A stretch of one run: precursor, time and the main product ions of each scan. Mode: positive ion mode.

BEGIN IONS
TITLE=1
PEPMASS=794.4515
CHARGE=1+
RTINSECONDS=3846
184.0728 32
252.2678 11
264.2679 100
282.2785 10
616.6368 5
END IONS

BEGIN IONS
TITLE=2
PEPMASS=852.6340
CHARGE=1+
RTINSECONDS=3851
124.9996 7
162.9553 12
184.0728 100
185.0766 11
END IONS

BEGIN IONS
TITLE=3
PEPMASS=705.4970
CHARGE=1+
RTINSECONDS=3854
184.0729 15
327.0773 20
453.2180 60
579.3582 100
705.4991 85
END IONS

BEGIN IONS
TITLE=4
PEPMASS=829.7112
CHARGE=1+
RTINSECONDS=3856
184.0417 100
185.0377 15
687.7573 4
688.7413 8
689.7607 62
771.6744 8
787.6525 4
811.8867 3
812.8563 42
END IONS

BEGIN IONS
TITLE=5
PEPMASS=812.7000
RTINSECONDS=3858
184.0515 58
207.9550 32
605.6869 27
627.6200 100
671.7419 38
725.5797 27
731.7015 26
753.6658 47
763.8497 20
794.8351 33
END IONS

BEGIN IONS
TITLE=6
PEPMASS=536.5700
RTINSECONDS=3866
281.0967 19
503.2089 33
517.7834 4
519.1191 100
519.7452 6
END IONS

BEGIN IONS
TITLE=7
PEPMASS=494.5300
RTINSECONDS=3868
300.3489 24
326.3475 12
338.4159 15
401.3557 15
419.4088 16
439.3109 40
458.5023 12
463.6516 12
476.5382 100
477.5130 41
END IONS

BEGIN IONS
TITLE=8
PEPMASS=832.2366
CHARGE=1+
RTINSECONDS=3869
149.0445 32
184.0729 28
221.0838 38
239.0943 23
281.0504 28
285.0088 25
299.0609 47
355.0691 100
359.0275 27
415.0354 22
END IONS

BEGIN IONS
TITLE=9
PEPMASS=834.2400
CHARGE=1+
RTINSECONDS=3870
149.0444 53
184.0727 52
221.0836 51
225.0424 28
239.0941 33
281.0501 39
299.0607 56
355.0689 100
356.0693 45
357.0663 65
END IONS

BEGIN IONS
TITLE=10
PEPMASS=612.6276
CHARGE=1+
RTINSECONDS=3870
191.0828 13
262.2814 86
264.3163 23
355.1367 48
356.1653 36
357.1396 100
554.6422 15
593.7694 9
594.8073 58
595.6956 17
END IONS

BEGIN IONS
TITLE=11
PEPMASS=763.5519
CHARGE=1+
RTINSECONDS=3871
184.0338 100
185.0642 13
185.9979 5
401.4077 6
433.4059 11
493.4411 32
578.6021 29
731.7482 9
744.8398 12
745.8259 21
END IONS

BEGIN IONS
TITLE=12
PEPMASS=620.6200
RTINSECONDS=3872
250.2524 35
251.2559 44
252.2569 11
264.2681 57
265.2712 78
266.2742 28
282.2785 12
283.2820 18
602.6187 16
620.6292 100
END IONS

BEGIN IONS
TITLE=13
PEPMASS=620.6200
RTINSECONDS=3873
250.2790 13
251.2843 15
252.2967 6
264.2972 21
265.2978 31
266.2822 11
590.7388 14
592.7597 5
601.8127 25
602.7184 100
END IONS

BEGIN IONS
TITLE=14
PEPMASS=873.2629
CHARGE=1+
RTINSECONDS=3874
184.0567 60
185.0694 16
599.6857 23
687.7568 50
813.6836 100
814.7310 40
815.8932 15
817.8777 14
854.9591 59
855.9080 38
END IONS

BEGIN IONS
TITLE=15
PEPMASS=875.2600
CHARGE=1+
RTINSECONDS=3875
184.0223 16
689.8147 30
690.8651 32
733.7965 31
815.8737 100
816.8374 55
831.7069 28
832.8708 16
856.9320 24
857.8768 24
END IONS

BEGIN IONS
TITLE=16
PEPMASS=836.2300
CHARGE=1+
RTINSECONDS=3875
149.0446 53
184.0728 87
221.0840 40
299.0609 34
301.0579 40
355.0693 52
356.0693 51
357.0668 100
358.0667 39
652.5982 52
END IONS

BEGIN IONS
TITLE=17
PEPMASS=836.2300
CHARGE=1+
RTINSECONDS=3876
281.0708 16
283.0801 22
355.1180 49
356.1198 57
357.1073 100
358.1014 42
359.1091 29
776.7157 74
777.7267 39
819.1337 16
END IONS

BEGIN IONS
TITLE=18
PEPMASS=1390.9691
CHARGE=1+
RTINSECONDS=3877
762.6034 59
780.7369 64
1024.9241 75
1188.1637 66
1189.0046 78
1327.1328 80
1332.3049 55
1333.2605 71
1359.2107 67
1373.4564 100
END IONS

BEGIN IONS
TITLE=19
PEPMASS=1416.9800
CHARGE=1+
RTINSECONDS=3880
710.7023 42
782.8303 45
812.7968 42
825.6233 56
871.5880 72
1215.1669 55
1243.7837 45
1380.9293 94
1382.3923 45
1399.4080 100
END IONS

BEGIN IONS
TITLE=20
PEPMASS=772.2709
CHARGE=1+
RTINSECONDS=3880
149.0446 63
167.0551 16
184.0729 84
221.0840 100
225.0425 83
239.0945 61
281.0505 30
295.1025 24
299.0610 50
355.0693 12
END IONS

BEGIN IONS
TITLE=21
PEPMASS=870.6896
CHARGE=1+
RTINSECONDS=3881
184.0119 100
606.5634 4
685.7407 16
810.8408 6
811.7512 11
812.9027 5
851.9263 6
852.9290 16
END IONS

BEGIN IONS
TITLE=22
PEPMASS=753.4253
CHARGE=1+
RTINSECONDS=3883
340.0503 19
361.4189 36
379.4446 100
392.4548 15
393.3916 10
696.7262 8
697.6281 9
735.0747 10
735.8854 19
736.5347 33
END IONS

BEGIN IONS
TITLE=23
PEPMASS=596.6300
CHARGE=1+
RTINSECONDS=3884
267.2423 12
268.3328 14
324.3759 18
328.3810 12
560.6829 90
561.7621 25
562.7858 17
577.6977 16
578.7155 100
579.6649 74
END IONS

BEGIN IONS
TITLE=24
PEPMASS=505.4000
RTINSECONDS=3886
109.1079 34
123.0336 46
137.1403 32
151.1553 55
165.1909 33
193.2163 37
379.4509 62
393.4592 52
435.5123 34
488.5454 100
END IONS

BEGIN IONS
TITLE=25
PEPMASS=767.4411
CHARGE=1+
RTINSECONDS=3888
339.9988 14
375.4294 35
393.4188 100
625.6415 5
626.6033 33
650.8601 8
711.6541 26
748.8817 13
749.8623 44
750.6632 24
END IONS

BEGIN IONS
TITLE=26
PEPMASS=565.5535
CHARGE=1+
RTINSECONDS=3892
169.1470 21
253.2568 25
297.3172 29
299.3252 20
309.3011 100
327.3803 21
536.6628 80
537.6786 64
546.6711 37
547.6651 78
END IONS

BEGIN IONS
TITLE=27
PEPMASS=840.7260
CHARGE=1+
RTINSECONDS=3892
146.9813 12
184.0728 100
185.0760 4
207.9970 4
656.6241 7
657.6318 27
775.5424 4
781.6243 16
END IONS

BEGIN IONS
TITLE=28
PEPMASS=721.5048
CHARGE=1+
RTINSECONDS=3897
184.0727 100
185.0762 7
327.0770 6
328.0800 4
453.2180 6
454.2205 10
468.2367 7
580.3616 10
594.3766 19
595.3808 5
END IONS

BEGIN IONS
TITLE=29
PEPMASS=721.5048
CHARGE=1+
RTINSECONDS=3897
184.0180 48
454.3741 16
579.4874 16
580.4813 46
581.4833 14
593.4695 35
594.4757 100
595.4966 28
702.7982 63
703.7966 55
END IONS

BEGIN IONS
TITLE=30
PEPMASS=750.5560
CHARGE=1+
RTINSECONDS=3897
184.0727 100
185.0763 24
186.0772 10
361.2734 4
387.2879 10
395.3875 5
END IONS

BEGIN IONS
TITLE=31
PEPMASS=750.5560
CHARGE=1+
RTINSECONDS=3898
184.0303 74
364.3067 100
387.3370 51
390.4186 71
392.3376 40
626.7483 19
705.3938 17
731.9183 31
732.8390 81
733.8938 32
END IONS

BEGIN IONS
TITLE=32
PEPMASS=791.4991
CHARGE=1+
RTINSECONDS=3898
95.0852 6
109.1009 4
184.0728 100
185.0766 11
186.0776 6
262.2521 4
264.2676 10
322.0135 6
651.5317 4
668.6300 21
END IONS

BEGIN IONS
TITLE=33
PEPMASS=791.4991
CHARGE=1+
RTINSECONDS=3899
184.0610 18
322.0191 19
418.4786 53
435.5280 31
436.5076 100
607.6554 49
651.6002 59
668.7062 47
773.9940 16
775.2506 55
END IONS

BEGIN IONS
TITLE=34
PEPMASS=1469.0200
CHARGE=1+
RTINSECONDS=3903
851.5916 37
853.5192 34
869.5182 100
871.6748 36
877.5883 54
879.6545 48
895.7162 51
897.6951 39
1450.5229 38
1451.5665 67
END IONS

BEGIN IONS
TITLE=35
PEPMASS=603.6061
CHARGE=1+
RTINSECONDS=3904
95.0853 73
97.1010 50
109.1009 100
111.1166 44
121.1009 25
123.1165 87
137.1320 76
165.1632 26
183.1373 26
603.6010 87
END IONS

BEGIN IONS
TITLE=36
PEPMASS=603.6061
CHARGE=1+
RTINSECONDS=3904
351.4074 9
365.4206 10
393.4622 11
407.4564 11
421.4810 12
449.5285 12
463.5118 14
519.6004 14
567.7060 10
585.7352 100
END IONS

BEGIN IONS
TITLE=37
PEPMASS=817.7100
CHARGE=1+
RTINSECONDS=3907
184.0958 100
185.0946 15
186.1087 4
676.7544 29
799.8746 26
END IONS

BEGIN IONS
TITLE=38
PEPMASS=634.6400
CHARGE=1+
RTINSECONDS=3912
252.2680 11
253.2714 12
264.2681 74
265.2713 100
266.2746 35
268.2994 7
282.2785 18
283.2820 25
284.2850 9
616.6327 9
END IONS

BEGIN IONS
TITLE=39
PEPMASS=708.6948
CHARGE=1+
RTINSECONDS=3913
621.7780 17
632.7632 75
650.7454 100
651.5710 42
652.6077 44
663.5782 16
673.7390 22
689.7646 23
690.7637 73
691.7560 80
END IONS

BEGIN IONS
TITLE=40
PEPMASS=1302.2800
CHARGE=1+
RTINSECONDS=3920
651.7379 46
669.6467 66
682.8918 47
695.6700 44
730.6755 46
917.9126 45
1134.9973 46
1241.8843 100
1284.2621 83
1285.0980 97
END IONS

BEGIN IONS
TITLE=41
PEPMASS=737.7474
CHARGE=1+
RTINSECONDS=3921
413.3554 24
639.6436 6
679.7310 24
681.6458 74
701.8475 13
702.7026 34
709.9878 6
719.0698 9
719.8275 100
720.7390 43
END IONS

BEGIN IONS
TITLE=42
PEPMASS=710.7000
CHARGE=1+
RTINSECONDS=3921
95.0855 5
204.1014 6
264.2673 5
311.2944 6
456.4385 5
597.4447 6
598.4426 35
652.6599 22
653.4988 12
654.5067 100
END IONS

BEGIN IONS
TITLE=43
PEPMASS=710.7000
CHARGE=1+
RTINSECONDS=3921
634.8644 5
650.6794 5
652.8104 44
653.6477 37
654.6219 100
655.6023 5
675.7422 5
691.7915 12
692.7526 53
693.7836 14
END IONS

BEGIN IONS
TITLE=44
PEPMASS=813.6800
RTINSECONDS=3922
184.0404 100
475.4860 4
628.6606 10
753.7670 3
754.7972 4
794.9868 3
795.8231 37
END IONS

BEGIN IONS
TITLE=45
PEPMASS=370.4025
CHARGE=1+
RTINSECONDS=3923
204.2286 13
244.2983 14
258.2557 12
282.2836 42
301.1460 19
309.7146 10
312.3114 10
323.7464 10
328.2887 15
353.3335 100
END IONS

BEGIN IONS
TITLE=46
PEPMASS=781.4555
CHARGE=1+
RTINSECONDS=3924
340.0070 16
389.4419 47
407.4452 100
725.6643 4
762.8160 5
763.8646 10
764.5159 22
END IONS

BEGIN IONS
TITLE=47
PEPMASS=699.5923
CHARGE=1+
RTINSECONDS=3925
269.2969 5
357.3256 44
375.3474 15
429.3647 100
430.0175 4
680.9338 4
681.7299 40
END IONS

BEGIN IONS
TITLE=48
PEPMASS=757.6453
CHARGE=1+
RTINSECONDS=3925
626.8029 11
640.8621 18
672.7583 17
697.8503 13
698.7870 11
699.7279 79
721.8730 10
738.9487 26
739.8958 100
740.8469 17
END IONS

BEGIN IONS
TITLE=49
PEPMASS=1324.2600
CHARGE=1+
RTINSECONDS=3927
672.8240 33
673.7413 100
674.7821 46
697.7244 26
713.6573 26
716.6409 19
1264.0040 32
1292.3313 17
1306.3077 74
1307.3120 32
END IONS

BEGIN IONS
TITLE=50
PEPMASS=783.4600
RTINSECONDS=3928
342.1166 16
389.4506 49
390.4354 27
391.4547 37
407.4742 100
408.4854 59
409.4355 83
723.7966 11
765.7627 32
766.5944 73
END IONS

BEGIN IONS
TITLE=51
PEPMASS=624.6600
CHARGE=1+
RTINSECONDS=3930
268.3186 25
269.3148 6
588.7592 7
605.7905 46
606.8033 100
607.7365 4
END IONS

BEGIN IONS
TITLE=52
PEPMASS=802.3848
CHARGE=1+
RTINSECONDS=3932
184.0475 100
185.1008 5
661.7086 62
662.6407 3
741.9749 3
742.8818 5
743.9301 4
759.6437 3
783.8661 24
784.8386 26
END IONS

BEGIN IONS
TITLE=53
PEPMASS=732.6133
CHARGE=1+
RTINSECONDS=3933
102.9847 14
120.9951 41
124.9996 4
184.0729 100
193.0160 4
END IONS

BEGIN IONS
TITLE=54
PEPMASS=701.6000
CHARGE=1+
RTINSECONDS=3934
357.2874 33
358.3086 47
359.3257 39
376.3237 14
377.3247 11
429.3553 53
430.3411 100
431.3368 94
682.7247 57
683.7131 90
END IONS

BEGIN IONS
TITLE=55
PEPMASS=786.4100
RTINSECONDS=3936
184.0636 81
339.3655 4
392.3335 8
448.3797 29
601.6051 4
699.7695 6
726.7701 4
767.8665 17
768.8136 25
786.4070 100
END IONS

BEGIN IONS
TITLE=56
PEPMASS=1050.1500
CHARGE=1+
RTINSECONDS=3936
524.5757 50
525.5789 100
526.5824 51
END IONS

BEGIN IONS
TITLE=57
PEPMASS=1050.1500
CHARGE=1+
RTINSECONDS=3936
524.7827 58
525.6998 100
526.6141 47
END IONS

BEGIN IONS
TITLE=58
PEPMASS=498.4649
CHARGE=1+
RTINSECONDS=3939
269.3027 1
479.5377 1
498.4658 100
END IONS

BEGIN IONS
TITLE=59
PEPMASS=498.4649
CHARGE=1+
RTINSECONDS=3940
479.6861 100
480.5855 38
483.5400 33
END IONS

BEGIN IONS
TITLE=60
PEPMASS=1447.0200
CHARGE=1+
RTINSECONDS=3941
573.6940 22
843.6086 24
853.6025 21
854.5992 36
871.6261 100
872.7026 80
873.7711 32
881.7045 19
1387.5936 20
1429.3929 23
END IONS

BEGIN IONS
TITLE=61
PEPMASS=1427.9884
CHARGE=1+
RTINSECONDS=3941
577.7489 30
596.7712 20
825.6587 36
851.6023 100
852.7010 37
853.6804 60
1171.0532 25
1298.4856 31
1368.3470 30
1410.2864 42
END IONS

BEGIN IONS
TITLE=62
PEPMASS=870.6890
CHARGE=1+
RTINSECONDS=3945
184.0404 100
614.7251 3
685.7618 8
810.8749 4
811.9081 5
812.9556 4
827.7151 7
852.0131 11
852.9612 18
END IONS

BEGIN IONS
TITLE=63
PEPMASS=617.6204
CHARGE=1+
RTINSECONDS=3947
266.3094 11
267.2682 12
309.3002 12
323.3297 12
351.3875 13
365.4026 13
393.4529 12
407.4514 12
449.5453 11
599.7313 100
END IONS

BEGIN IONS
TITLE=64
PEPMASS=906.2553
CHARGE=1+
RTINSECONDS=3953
149.0445 48
184.0728 42
221.0837 57
225.0423 43
239.0942 35
285.0088 33
299.0608 52
341.0167 46
355.0690 100
359.0275 86
END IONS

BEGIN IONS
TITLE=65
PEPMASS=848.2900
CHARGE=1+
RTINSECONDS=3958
149.0445 36
184.0729 100
221.0839 59
222.0840 15
223.0805 12
225.0424 49
239.0946 35
281.0504 16
295.1027 15
299.0607 23
END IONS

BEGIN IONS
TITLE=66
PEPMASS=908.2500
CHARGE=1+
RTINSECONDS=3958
149.0445 75
184.0727 50
221.0838 85
225.0423 62
299.0608 63
341.0164 48
355.0691 100
357.0663 60
359.0275 93
360.0276 49
END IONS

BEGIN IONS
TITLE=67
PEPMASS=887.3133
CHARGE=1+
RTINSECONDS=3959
124.1079 3
130.9576 3
184.0726 100
185.0762 14
273.0009 4
277.2169 4
369.3504 5
467.2003 4
555.0389 4
868.8865 5
END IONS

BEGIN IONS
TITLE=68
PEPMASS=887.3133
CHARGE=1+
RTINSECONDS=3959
814.0537 10
825.9578 9
826.8964 23
827.7867 29
828.8905 22
829.9095 11
841.0894 10
868.9360 100
869.8358 85
870.7917 14
END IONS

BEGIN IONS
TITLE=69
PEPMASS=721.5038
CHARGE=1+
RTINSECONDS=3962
184.0729 100
185.0764 8
397.2741 6
END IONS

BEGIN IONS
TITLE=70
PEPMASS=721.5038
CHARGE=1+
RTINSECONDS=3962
184.0259 100
397.3460 45
550.7338 25
580.7998 15
662.7277 12
663.6918 12
685.8257 12
702.7789 74
703.7960 84
704.7878 30
END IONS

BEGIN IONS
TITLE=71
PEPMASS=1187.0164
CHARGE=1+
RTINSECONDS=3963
582.5634 14
583.4872 37
584.5478 54
1025.0181 15
1126.8805 14
1132.0774 13
1141.4436 11
1155.1952 38
1169.1681 40
1187.0111 100
END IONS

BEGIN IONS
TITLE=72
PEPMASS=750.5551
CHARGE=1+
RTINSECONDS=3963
93.0699 3
95.0850 6
109.1009 4
184.0728 100
185.0764 27
186.0769 10
266.2827 4
361.2717 5
364.2598 4
387.2885 16
END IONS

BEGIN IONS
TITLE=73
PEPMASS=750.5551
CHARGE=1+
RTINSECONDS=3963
184.0630 26
361.4060 18
364.2728 100
387.2953 50
390.2923 79
392.3285 30
715.8857 17
732.1627 42
732.8003 92
733.8746 54
END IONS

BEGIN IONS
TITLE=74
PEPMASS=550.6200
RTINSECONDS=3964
97.1011 18
284.2943 73
294.3147 89
296.3306 100
300.3253 88
495.2662 18
532.5859 90
533.5864 23
END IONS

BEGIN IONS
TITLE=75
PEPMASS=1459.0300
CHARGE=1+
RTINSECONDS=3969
574.6797 28
848.7554 26
851.9136 30
855.8193 26
880.7797 27
885.6758 38
1424.3153 25
1427.0341 24
1440.8197 100
1441.5718 75
END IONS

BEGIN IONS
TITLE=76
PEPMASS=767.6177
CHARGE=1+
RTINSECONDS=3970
513.5026 14
539.4059 21
626.6194 62
636.9666 13
693.7394 13
709.7642 9
711.6902 36
748.7903 20
749.7446 100
750.7101 20
END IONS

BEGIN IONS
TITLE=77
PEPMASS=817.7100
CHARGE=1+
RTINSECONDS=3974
184.0311 100
185.0423 17
186.0461 5
676.7435 7
757.8478 3
785.8214 5
799.0504 5
799.8724 32
END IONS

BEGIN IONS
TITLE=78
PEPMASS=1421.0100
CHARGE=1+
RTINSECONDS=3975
706.8436 38
770.8818 34
818.7964 32
845.6257 51
953.2179 39
1280.4231 39
1361.3750 34
1377.3324 34
1402.5857 58
1403.3845 100
END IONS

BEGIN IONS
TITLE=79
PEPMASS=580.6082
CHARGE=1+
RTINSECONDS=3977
272.3100 42
284.3271 22
296.3544 20
300.3347 61
314.3319 34
328.3958 56
356.4008 31
561.6877 18
562.7328 100
563.6815 26
END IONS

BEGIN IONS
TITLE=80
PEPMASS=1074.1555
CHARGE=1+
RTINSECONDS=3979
268.2992 10
294.3148 10
296.3303 21
506.5650 6
524.5755 97
525.5790 5
532.5796 7
550.5906 100
551.5949 4
END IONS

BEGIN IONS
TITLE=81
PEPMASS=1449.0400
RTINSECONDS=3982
847.6265 58
848.6755 38
849.5812 35
854.5388 28
871.5709 36
872.6046 36
873.6171 64
874.5801 100
875.6525 71
876.6119 83
END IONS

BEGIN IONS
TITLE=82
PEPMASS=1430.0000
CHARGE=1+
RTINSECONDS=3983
765.7484 30
824.8586 44
825.8003 36
851.6388 50
852.6359 71
853.6033 50
854.6649 48
1394.3961 35
1411.3373 30
1412.2107 100
END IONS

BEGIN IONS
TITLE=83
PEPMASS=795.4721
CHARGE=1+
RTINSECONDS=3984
264.2705 16
340.0368 13
421.4595 100
614.6987 25
615.7577 21
654.6756 21
739.7141 30
776.9017 17
777.8494 45
778.5831 20
END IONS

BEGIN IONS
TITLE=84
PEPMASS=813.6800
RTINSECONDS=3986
184.0438 100
184.8221 4
606.7369 4
628.7048 9
726.7034 4
754.7155 5
755.8136 4
794.9800 6
795.8584 47
796.7987 5
END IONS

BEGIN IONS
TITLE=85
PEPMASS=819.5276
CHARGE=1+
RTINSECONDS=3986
184.0239 27
185.0621 5
321.9871 13
445.5365 59
463.5034 100
633.7854 8
634.7035 11
800.9843 15
801.8998 20
802.6384 16
END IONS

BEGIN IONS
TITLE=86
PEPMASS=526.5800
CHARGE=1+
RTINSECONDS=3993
507.7896 100
508.7973 9
END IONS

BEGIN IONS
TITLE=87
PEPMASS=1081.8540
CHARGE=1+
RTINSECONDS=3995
95.0852 5
184.0726 16
375.3683 11
445.3194 32
456.3216 9
470.3419 7
471.3401 6
473.3491 100
474.3535 14
501.3857 7
END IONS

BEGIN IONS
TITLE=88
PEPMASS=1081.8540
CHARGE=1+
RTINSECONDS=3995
445.3561 24
473.5024 100
474.5216 23
477.3989 22
505.4671 19
605.7252 25
606.7053 22
781.6776 23
1063.1111 20
1064.0895 75
END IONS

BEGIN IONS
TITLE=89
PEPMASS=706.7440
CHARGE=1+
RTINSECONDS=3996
184.0242 46
369.3817 7
565.6281 6
580.5408 16
646.7174 10
648.7303 22
670.8427 7
687.7694 15
688.8147 100
689.7595 31
END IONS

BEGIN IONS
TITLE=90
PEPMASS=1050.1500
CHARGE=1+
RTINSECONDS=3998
524.5763 50
525.5796 100
526.5829 49
END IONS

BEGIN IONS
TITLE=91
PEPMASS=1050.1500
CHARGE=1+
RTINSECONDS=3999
524.7874 59
525.7085 100
526.6492 47
END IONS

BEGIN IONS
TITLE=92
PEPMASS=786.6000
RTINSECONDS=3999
184.0260 100
448.4830 7
513.4460 5
601.6107 4
726.7015 5
727.6962 5
728.7748 4
767.8585 25
768.8397 36
769.8412 5
END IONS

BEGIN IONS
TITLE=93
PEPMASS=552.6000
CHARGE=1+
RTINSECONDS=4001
533.8071 23
534.7917 6
552.5919 100
END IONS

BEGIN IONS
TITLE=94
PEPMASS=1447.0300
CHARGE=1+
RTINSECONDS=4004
820.8369 58
840.6163 62
869.6752 45
872.5560 60
873.6552 61
1195.0568 59
1385.7054 76
1412.2606 56
1428.3459 76
1429.4734 100
END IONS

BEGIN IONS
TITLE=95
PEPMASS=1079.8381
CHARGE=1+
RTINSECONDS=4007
473.4197 69
526.6531 39
539.8641 48
540.7573 40
553.6660 35
667.4963 25
779.6106 47
1048.0416 100
1061.3065 45
1062.1095 58
END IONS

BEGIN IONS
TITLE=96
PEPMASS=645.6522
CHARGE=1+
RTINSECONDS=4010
421.4674 9
435.4778 11
449.4993 10
463.5210 12
477.5384 11
505.5822 11
519.5767 11
561.6589 12
609.7198 11
627.7364 100
END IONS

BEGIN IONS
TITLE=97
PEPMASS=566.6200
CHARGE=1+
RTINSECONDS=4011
267.2976 19
281.3251 13
300.3738 100
310.3762 11
327.3875 5
328.3961 6
536.7271 6
547.6905 8
548.7747 35
549.6917 69
END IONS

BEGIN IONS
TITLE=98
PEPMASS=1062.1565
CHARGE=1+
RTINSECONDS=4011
268.2994 11
282.3149 10
296.3304 20
506.5648 6
520.5811 6
524.5758 97
525.5791 6
538.5908 100
539.5941 6
END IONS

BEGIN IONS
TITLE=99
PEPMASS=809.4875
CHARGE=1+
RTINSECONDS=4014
340.0545 15
417.5009 56
434.9011 6
435.5160 100
792.3435 26
END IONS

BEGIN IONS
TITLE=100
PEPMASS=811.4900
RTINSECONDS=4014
184.0422 30
417.4896 53
419.4997 49
435.4986 100
436.5057 55
437.4843 93
751.6107 35
752.6379 42
794.0189 58
794.6488 38
END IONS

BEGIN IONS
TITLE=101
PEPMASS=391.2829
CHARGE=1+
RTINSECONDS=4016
71.0964 15
113.0967 30
148.9985 99
166.9940 21
261.1111 18
278.3405 4
279.1392 100
373.3136 9
END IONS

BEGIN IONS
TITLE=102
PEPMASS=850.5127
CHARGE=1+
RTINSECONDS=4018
184.0522 75
576.7849 18
709.8027 19
763.6669 24
791.7648 82
794.0282 16
794.8818 19
831.9476 36
832.8995 100
833.7921 19
END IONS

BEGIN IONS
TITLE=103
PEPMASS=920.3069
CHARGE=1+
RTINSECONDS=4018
149.0444 26
167.0550 8
184.0728 100
221.0837 44
225.0422 38
239.0942 28
281.0503 13
295.1022 13
299.0607 23
355.0689 7
END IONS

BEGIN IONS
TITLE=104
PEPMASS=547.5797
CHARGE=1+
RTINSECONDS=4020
151.1749 13
295.3610 11
306.3657 14
337.3804 14
379.4306 16
393.4629 11
435.5074 12
474.5122 15
529.6491 100
530.5951 40
END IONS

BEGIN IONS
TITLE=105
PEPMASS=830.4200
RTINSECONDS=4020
184.0032 24
689.7217 100
811.8934 10
812.8666 9
END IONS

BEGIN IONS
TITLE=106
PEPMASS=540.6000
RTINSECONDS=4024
282.3149 3
283.3185 3
296.3304 2
297.3339 3
521.5844 5
522.5883 2
540.5977 100
END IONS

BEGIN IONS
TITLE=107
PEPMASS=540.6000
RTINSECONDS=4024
521.8154 31
522.7770 3
540.6069 100
END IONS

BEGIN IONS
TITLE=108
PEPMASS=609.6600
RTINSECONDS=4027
281.0102 6
352.4278 5
355.1053 100
371.1098 5
553.5678 6
563.7153 7
577.2489 6
590.7584 37
591.7410 49
592.7308 11
END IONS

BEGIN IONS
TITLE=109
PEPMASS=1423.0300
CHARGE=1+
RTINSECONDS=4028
574.6223 27
576.6729 36
796.4630 51
818.6882 24
820.8044 24
846.6582 22
849.6606 41
876.7317 30
1404.4554 27
1405.3879 100
END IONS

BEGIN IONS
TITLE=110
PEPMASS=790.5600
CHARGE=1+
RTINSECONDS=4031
184.0231 21
185.0105 4
519.6550 4
605.6414 100
649.6721 11
771.8090 6
772.8555 9
773.7760 4
END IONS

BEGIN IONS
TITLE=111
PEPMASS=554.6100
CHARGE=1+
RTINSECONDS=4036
535.8764 100
536.8118 5
END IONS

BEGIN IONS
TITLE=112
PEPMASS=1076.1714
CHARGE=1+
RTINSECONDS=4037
296.3304 8
524.5760 98
525.5795 39
538.5910 13
539.5940 5
552.6068 100
553.6101 44
END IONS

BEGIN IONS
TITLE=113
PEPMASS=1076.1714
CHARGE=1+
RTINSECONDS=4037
524.7146 93
525.7134 3
538.7091 11
552.0637 3
552.6970 100
553.4313 5
END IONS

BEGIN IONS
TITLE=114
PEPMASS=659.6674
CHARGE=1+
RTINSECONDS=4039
281.2664 9
351.3958 9
365.3902 11
393.4237 10
407.4233 9
435.5084 9
449.5063 10
623.7854 10
640.8222 9
641.7784 100
END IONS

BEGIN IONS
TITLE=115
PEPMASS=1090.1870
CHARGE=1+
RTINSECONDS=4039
282.3147 3
296.3303 8
487.3643 4
538.5910 96
539.5944 91
552.6066 100
553.6098 96
END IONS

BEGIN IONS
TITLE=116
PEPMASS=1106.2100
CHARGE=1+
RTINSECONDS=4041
296.3300 4
552.6061 50
553.6094 100
554.6127 51
END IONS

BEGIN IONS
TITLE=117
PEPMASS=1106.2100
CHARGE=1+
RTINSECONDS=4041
552.8762 56
553.7529 100
554.6566 49
END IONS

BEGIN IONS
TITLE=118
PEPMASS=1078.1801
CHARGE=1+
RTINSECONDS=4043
268.2995 11
269.3030 7
296.3306 28
297.3340 23
524.5762 50
525.5797 97
526.5830 49
552.6071 46
553.6103 100
554.6136 55
END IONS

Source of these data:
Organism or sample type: Homo sapiens
Acquired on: LTQ Orbitrap Velos
Treatment: mock infection (control)
Time: 48 h
Material: primary lung fibroblasts
Method: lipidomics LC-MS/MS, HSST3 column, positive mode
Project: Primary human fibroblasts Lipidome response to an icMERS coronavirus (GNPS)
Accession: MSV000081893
